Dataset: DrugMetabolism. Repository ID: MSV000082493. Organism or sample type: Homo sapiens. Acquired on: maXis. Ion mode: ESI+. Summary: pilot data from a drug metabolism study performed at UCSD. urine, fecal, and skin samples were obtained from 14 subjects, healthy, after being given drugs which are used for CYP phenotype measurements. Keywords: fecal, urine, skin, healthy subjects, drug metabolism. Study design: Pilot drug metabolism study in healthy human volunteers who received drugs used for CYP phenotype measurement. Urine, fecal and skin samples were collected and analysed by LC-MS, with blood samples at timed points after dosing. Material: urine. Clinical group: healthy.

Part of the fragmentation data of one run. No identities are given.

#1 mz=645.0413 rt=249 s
343.136:76.7 386.867:90.0 510.207:53.3
523.990:90.0 526.862:66.7 587.169:63.3
628.857:53.3 629.356:90.0 633.094:100.0
642.284:60.0

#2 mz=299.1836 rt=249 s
153.090:6.8 161.133:3.9 180.046:5.7
212.904:5.0 237.743:4.6 248.873:6.1
268.881:4.4 274.996:6.1 284.311:5.3
299.181:100.0

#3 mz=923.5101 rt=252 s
199.015:16.2 257.226:13.2 258.230:29.2
468.307:14.6 473.252:100.0 474.250:35.9
476.262:8.4 861.045:10.3 874.192:9.2
922.006:14.9

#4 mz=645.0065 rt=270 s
133.094:80.5 218.902:50.0 230.951:77.8
356.925:66.7 373.951:52.8 479.117:50.0
513.072:83.3 546.811:69.5 565.067:50.0
645.013:100.0

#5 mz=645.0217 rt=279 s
307.015:100.0 337.099:75.0 361.000:95.8
373.021:87.5 492.760:91.7 504.799:83.3
528.835:100.0 531.348:91.7 565.072:79.1
639.261:83.3

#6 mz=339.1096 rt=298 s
194.195:3.7 194.961:3.3 207.984:4.3
227.019:5.0 243.100:5.0 261.856:4.7
300.168:3.1 337.058:4.1 337.106:100.0
337.157:6.0

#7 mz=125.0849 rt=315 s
83.060:100.0 115.970:92.0

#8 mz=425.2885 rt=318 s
123.038:6.9 156.942:6.9 269.120:7.2
281.154:9.8 392.415:6.6 403.175:6.9
423.174:7.8 423.206:6.4 423.231:6.9
425.285:100.0

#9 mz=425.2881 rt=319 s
169.969:6.9 176.988:8.8 235.115:7.2
237.007:9.8 284.992:8.2 355.339:8.8
370.043:8.5 384.928:7.2 423.204:7.2
425.290:100.0

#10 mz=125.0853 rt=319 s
83.056:34.3 108.042:37.1 115.959:100.0

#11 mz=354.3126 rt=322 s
77.002:11.4 95.012:8.9 99.056:10.9
117.069:6.7 133.103:6.2 295.276:7.3
313.292:26.0 331.304:100.0 332.306:23.5
333.313:9.4

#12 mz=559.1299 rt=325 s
120.982:5.0 223.065:5.2 227.056:5.0
265.017:5.0 268.948:5.2 357.063:9.5
373.102:10.8 375.085:5.9 445.214:5.2
559.135:100.0

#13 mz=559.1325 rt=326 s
223.066:5.3 224.062:4.6 225.053:4.3
283.048:3.0 357.065:6.1 371.103:5.0
372.104:6.3 373.100:14.3 374.098:7.2
559.131:100.0

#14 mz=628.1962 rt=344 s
223.062:59.8 297.083:31.7 299.062:34.4
355.070:70.4 356.075:18.6 357.066:18.4
371.100:100.0 372.106:37.0 373.097:20.9
445.118:32.1

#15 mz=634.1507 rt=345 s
223.061:15.4 225.059:12.3 300.063:8.8
356.070:23.9 357.075:19.1 358.071:18.6
371.106:14.1 373.103:23.1 374.092:16.6
634.148:100.0

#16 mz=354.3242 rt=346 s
77.001:6.1 95.012:7.2 129.072:6.5
181.195:6.1 236.988:5.6 313.291:34.9
314.294:9.8 331.303:100.0 332.312:20.2
349.268:6.6

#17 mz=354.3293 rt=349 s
77.000:12.8 103.067:7.9 117.070:10.2
121.067:8.7 131.085:12.5 136.044:8.9
313.298:45.9 331.304:100.0 332.308:46.7
349.312:13.8

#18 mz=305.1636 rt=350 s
138.904:59.6 167.144:91.5 176.018:44.7
203.026:46.8 209.901:42.5 234.886:42.5
252.900:51.0 262.889:100.0 265.888:48.9
298.918:68.1

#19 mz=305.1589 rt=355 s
74.955:7.2 217.050:6.5 220.901:5.9
238.004:7.4 246.878:7.6 264.889:10.7
268.895:5.4 280.913:8.1 303.132:5.7
305.158:100.0

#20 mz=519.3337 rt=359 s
190.899:8.4 235.051:10.7 347.177:51.8
348.179:22.6 403.240:67.2 403.827:8.1
404.246:17.8 459.267:9.9 459.301:100.0
460.300:35.3

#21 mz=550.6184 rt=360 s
135.041:56.8 136.044:70.3 325.034:81.1
337.161:67.6 402.673:67.6 414.139:70.3
489.314:100.0 490.492:62.2 535.529:64.9
548.046:59.5

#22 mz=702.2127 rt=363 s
223.062:30.7 297.083:33.1 299.062:32.3
355.070:77.0 356.071:32.0 371.102:100.0
372.103:48.9 373.099:26.1 429.092:42.2
445.120:55.8

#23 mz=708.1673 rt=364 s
355.071:17.0 356.071:18.5 357.072:21.7
359.065:13.2 362.025:13.8 372.101:13.5
373.100:16.9 446.121:15.6 448.119:14.0
708.169:100.0

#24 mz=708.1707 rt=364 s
224.066:11.8 299.076:10.1 300.059:11.0
301.059:16.6 358.080:18.1 372.103:12.9
373.104:27.6 374.101:11.3 447.115:15.9
708.172:100.0

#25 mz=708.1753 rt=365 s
186.117:18.0 299.076:20.2 356.071:19.7
359.101:19.1 371.122:15.7 372.105:19.7
373.099:15.7 395.170:20.2 432.089:27.0
708.169:100.0

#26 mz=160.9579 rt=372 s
107.954:5.6 117.956:20.7 118.961:6.9
119.960:13.4 120.035:6.9 126.025:11.1
142.950:7.2 160.962:100.0

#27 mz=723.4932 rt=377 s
495.266:13.8 496.272:12.8 551.328:23.2
552.339:16.6 607.391:30.4 608.404:26.2
663.456:100.0 664.465:43.6 681.732:9.2
685.438:32.6

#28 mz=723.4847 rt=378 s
384.149:5.6 439.213:5.4 495.263:21.8
551.327:27.0 607.391:41.4 608.401:19.0
663.453:100.0 664.459:43.0 685.443:31.6
686.433:10.1

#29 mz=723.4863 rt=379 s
495.267:19.8 551.330:25.5 552.328:9.6
607.392:44.0 608.393:18.1 663.455:100.0
664.458:57.0 665.451:11.3 685.438:34.1
686.438:11.0

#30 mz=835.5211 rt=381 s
146.065:7.3 173.078:100.0 174.104:7.9
249.208:8.2 371.112:8.2 480.965:8.5
569.848:10.2 652.716:10.5 667.574:8.5
685.426:16.0

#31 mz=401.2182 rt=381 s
326.990:16.3 352.680:100.0 353.181:49.1
353.678:57.3 362.187:19.0 367.998:22.7
377.998:17.6 378.998:16.3 387.015:26.8
399.317:25.8

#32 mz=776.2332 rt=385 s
223.062:28.0 297.083:29.4 299.061:28.7
355.068:64.8 356.073:22.1 371.103:100.0
372.102:41.1 373.100:24.0 445.120:43.8
446.124:19.5

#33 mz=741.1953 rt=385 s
239.096:22.4 281.049:18.8 299.061:100.0
300.066:15.9 301.064:18.2 355.067:18.9
359.032:40.0 415.038:17.6 503.105:19.6
504.109:14.0

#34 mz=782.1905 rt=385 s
297.085:48.7 301.060:52.4 355.069:69.3
356.072:47.6 357.075:100.0 371.103:74.9
373.092:80.5 374.096:60.7 431.085:57.7
782.193:62.6

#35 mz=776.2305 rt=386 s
223.063:25.5 297.080:22.3 299.061:33.6
355.070:59.9 356.070:22.3 371.102:100.0
372.102:43.3 373.097:21.9 429.088:31.5
445.121:42.8

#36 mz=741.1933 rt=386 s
225.040:39.4 239.094:43.5 299.061:100.0
300.064:43.0 355.075:50.6 359.031:45.6
415.041:44.8 429.090:58.5 503.104:39.9
504.104:36.6

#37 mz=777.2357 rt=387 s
223.063:28.7 297.084:29.9 299.063:24.0
355.069:52.0 356.075:20.2 371.102:100.0
372.101:43.5 429.089:32.1 445.118:39.3
446.118:22.1

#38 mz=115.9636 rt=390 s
74.934:41.9 76.929:11.3 91.957:5.8
92.943:19.9 99.040:6.4 101.953:4.6
102.939:12.7 110.967:9.8 115.960:100.0

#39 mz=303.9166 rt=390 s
211.877:26.1 217.861:27.7 234.907:30.8
236.889:25.4 244.886:26.1 252.902:38.5
262.887:58.4 280.900:100.0 298.916:30.0
300.906:44.6

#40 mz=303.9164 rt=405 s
210.877:16.6 220.891:18.1 244.889:21.0
247.004:16.1 252.908:100.0 262.891:25.9
264.889:15.1 280.901:84.4 281.902:16.6
298.918:36.1

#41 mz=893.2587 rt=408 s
285.007:22.6 299.061:26.5 355.070:100.0
356.069:58.8 357.062:28.1 371.104:85.3
372.103:40.1 429.091:27.6 445.117:27.6
447.112:25.1

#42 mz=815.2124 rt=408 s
239.094:40.1 299.058:31.4 300.060:18.2
355.042:27.1 355.069:100.0 356.072:24.5
357.069:19.5 359.023:20.9 503.106:34.8
504.102:17.6

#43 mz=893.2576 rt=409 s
297.082:16.3 355.070:100.0 356.071:25.4
357.068:15.6 359.036:14.3 371.102:55.7
372.103:21.5 429.086:22.4 445.121:32.1
503.108:16.1

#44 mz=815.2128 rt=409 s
239.094:33.2 281.052:12.3 299.060:31.2
301.059:10.6 355.071:100.0 356.067:16.6
357.069:16.6 429.088:16.6 504.107:9.1
505.111:9.5

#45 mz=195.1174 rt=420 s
89.056:38.9 133.061:10.6 133.084:44.2
134.967:21.3 137.068:9.3 138.071:9.3
152.932:31.6 170.943:22.9 172.945:15.0
195.121:100.0

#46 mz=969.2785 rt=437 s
299.060:65.7 355.074:64.6 357.073:32.6
359.022:39.2 371.097:81.4 372.106:32.3
429.089:100.0 430.095:44.2 431.091:39.5
445.118:37.8

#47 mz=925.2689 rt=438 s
285.010:20.8 299.063:24.6 355.072:70.4
356.070:24.9 357.068:25.5 371.104:100.0
372.103:48.8 373.100:39.7 429.089:45.9
445.120:72.2

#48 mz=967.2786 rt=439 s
285.011:25.9 355.067:98.0 356.075:42.2
357.068:22.1 359.027:42.2 371.098:100.0
429.091:74.9 430.087:37.7 445.119:51.3
446.118:19.6

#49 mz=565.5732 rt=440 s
281.290:7.9 282.280:42.0 283.281:6.6
299.300:9.4 309.319:7.4 310.311:39.0
311.313:10.8 327.339:8.2 328.337:3.2
565.567:100.0

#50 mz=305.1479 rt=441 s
238.876:23.4 244.885:45.6 253.910:22.8
262.885:41.5 264.870:24.0 280.902:100.0
281.893:25.7 298.913:28.6 300.901:27.5
303.144:26.9

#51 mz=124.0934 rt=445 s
83.056:100.0 84.069:44.3 110.959:42.6
116.968:39.3

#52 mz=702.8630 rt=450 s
83.057:8.3 158.959:18.4 226.950:100.0
226.978:8.0 291.903:8.3 294.932:8.3
362.924:36.2 430.923:18.4 498.898:28.1
644.014:15.8

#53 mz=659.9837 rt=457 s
215.942:8.7 280.955:8.7 448.763:9.5
525.783:9.0 546.753:13.1 567.103:9.0
575.743:9.3 618.654:10.9 624.136:11.7
659.981:100.0

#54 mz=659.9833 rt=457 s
322.789:12.5 359.678:11.1 455.747:11.8
519.691:11.4 536.762:10.7 540.805:11.4
563.245:13.1 564.807:10.7 644.621:11.1
659.989:100.0
